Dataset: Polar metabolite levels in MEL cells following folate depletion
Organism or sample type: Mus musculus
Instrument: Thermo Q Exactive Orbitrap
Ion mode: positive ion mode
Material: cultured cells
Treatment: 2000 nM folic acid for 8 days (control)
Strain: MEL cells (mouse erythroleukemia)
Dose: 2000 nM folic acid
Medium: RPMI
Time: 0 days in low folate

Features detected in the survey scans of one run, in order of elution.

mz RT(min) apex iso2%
460.311 2.07 1.4e5 -
306.190 2.07 1.3e5 -
303.173 2.07 1.1e5 -
277.199 2.07 1.1e5 -
423.287 2.07 1.1e5 -
467.347 2.07 1.1e5 -
440.276 2.07 2.8e5 -
510.318 2.07 1.2e5 -
512.334 2.09 5.1e5 -
167.154 2.09 2.8e5 -
120.081 2.09 2.5e5 -
350.209 2.09 2.0e5 -
759.604 2.09 1.9e5 -
309.126 2.09 1.6e5 -
371.227 2.09 1.3e5 -
318.227 2.09 1.3e5 -
395.399 2.09 1.3e5 -
350.180 2.09 1.2e5 -
305.152 2.09 1.2e5 -
296.170 2.09 1.1e5 -
314.217 2.09 1.1e5 -
397.378 2.09 1.0e5 -
432.310 2.10 3.1e5 -
193.143 2.12 7.2e5 -
238.201 2.12 5.2e5 -
258.133 2.12 4.4e5 -
327.200 2.12 3.5e5 -
372.258 2.12 3.4e5 -
223.154 2.12 3.1e5 -
254.159 2.12 3.0e5 -
215.175 2.12 2.9e5 -
258.115 2.12 2.5e5 -
279.170 2.12 2.0e5 -
228.159 2.12 1.6e5 -
810.526 2.12 1.3e5 -
322.185 2.12 1.1e5 -
270.191 2.12 9.5e4 -
269.222 2.12 1.2e5 -
212.164 2.14 7.3e5 -
499.404 2.14 3.1e5 -
266.222 2.14 3.0e5 -
526.258 2.14 2.9e5 -
190.089 2.14 2.9e5 -
203.139 2.14 2.4e5 -
210.133 2.14 2.3e5 -
455.349 2.14 1.8e5 -
253.164 2.14 1.6e5 -
316.222 2.14 8.1e4 -
508.303 2.14 8.1e4 -
305.171 2.14 7.6e4 -
267.180 2.14 7.4e4 -
378.212 2.14 7.2e4 -
494.266 2.14 7.2e4 -
330.191 2.14 7.1e4 -
360.362 2.16 7.0e5 -
275.232 2.16 6.9e5 -
230.175 2.16 6.6e5 -
316.284 2.16 6.0e5 -
156.138 2.16 2.1e5 -
534.312 2.16 1.9e5 -
302.268 2.16 1.8e5 -
116.107 2.16 1.7e5 -
252.144 2.16 1.7e5 -
358.233 2.16 1.7e5 -
407.311 2.16 1.5e5 -
276.180 2.16 1.2e5 -
321.147 2.16 1.1e5 -
268.211 2.16 9.8e4 -
455.225 2.16 9.4e4 -
417.357 2.16 9.0e4 -
265.097 2.16 8.3e4 -
316.175 2.16 7.9e4 -
320.242 2.16 7.8e4 -
292.211 2.16 7.8e4 -
450.269 2.17 5.4e5 -
315.263 2.17 2.9e5 -
254.247 2.17 2.6e5 -
342.238 2.17 1.0e5 -
278.196 2.19 7.7e5 -
288.156 2.19 6.9e5 -
362.253 2.19 5.5e5 -
142.123 2.19 5.4e5 -
302.305 2.19 5.3e5 -
172.133 2.19 5.3e5 -
281.095 2.19 4.8e5 -
209.138 2.19 3.5e5 -
490.285 2.19 3.1e5 -
288.253 2.19 2.1e5 -
165.113 2.19 2.1e5 -
158.117 2.19 1.9e5 -
324.201 2.19 1.8e5 -
313.175 2.19 1.6e5 -
288.126 2.19 1.6e5 -
314.268 2.19 1.5e5 -
344.206 2.19 1.5e5 -
153.139 2.19 1.5e5 -
342.212 2.19 1.4e5 -
371.181 2.19 1.4e5 -
207.124 2.19 1.3e5 -
270.154 2.19 1.2e5 -
